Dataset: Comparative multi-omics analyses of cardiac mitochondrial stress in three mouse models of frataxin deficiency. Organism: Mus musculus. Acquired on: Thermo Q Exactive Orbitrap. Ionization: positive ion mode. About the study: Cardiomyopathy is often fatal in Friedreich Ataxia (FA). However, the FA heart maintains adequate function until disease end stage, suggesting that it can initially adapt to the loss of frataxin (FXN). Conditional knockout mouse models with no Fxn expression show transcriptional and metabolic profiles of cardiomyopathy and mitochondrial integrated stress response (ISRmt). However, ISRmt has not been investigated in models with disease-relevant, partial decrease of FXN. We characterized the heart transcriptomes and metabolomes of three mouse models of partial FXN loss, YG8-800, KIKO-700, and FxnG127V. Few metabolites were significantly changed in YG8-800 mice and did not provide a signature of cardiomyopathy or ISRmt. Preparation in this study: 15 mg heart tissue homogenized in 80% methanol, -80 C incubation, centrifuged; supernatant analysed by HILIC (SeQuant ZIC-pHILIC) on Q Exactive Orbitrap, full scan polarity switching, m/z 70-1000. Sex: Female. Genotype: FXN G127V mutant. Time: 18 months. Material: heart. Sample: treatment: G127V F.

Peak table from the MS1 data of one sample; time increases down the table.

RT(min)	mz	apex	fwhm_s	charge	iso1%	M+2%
5.40	394.095	3.7e4	22	-	-	-
5.40	165.925	3.6e4	30	-	-	-
5.40	303.199	3.5e4	17	-	-	-
5.42	139.050	3.3e5	18	-	-	-
5.42	234.077	2.8e5	20	1	12	-
5.42	366.072	1.8e5	25	1	29	-
5.42	323.121	1.0e5	11	-	-	-
5.42	160.062	9.8e4	22	-	-	-
5.42	427.005	8.7e4	21	-	-	-
5.42	388.054	6.7e4	19	-	-	-
5.42	257.113	5.4e4	23	-	-	-
5.42	160.097	4.6e4	15	-	-	-
5.42	209.150	4.5e4	12	-	-	-
5.42	201.087	3.6e4	31	-	-	-
5.42	124.052	3.3e4	16	-	-	-
5.44	279.155	3.0e5	16	1	14	-
5.44	448.075	9.0e4	25	-	-	-
5.44	451.049	6.5e4	17	-	-	-
5.44	408.102	6.3e4	15	-	-	-
5.44	280.090	4.9e4	10	-	-	-
5.44	178.072	4.3e4	19	-	-	-
5.44	136.055	4.1e4	18	-	-	-
5.44	312.111	3.4e4	17	-	-	-
5.46	134.118	8.9e4	14	-	-	-
5.46	178.107	5.4e4	12	-	-	-
5.46	180.077	4.7e4	16	-	-	-
5.46	268.154	4.3e4	6	-	-	-
5.46	268.050	3.9e4	5	-	-	-
5.49	246.170	2.6e5	16	1	13	-
5.49	229.155	1.5e5	49	1	15	-
5.49	301.139	1.4e5	16	-	-	-
5.49	180.102	1.1e5	33	-	-	-
5.49	346.238	9.9e4	35	1	23	46
5.49	317.131	3.6e4	6	-	-	-
5.51	274.089	1.8e5	11	-	-	-
5.51	176.139	1.5e5	29	-	-	-
5.51	141.113	8.1e4	14	-	-	-
5.51	215.223	8.0e4	29	-	-	-
5.51	140.143	7.6e4	23	-	-	-
5.51	214.144	5.3e4	17	-	-	-
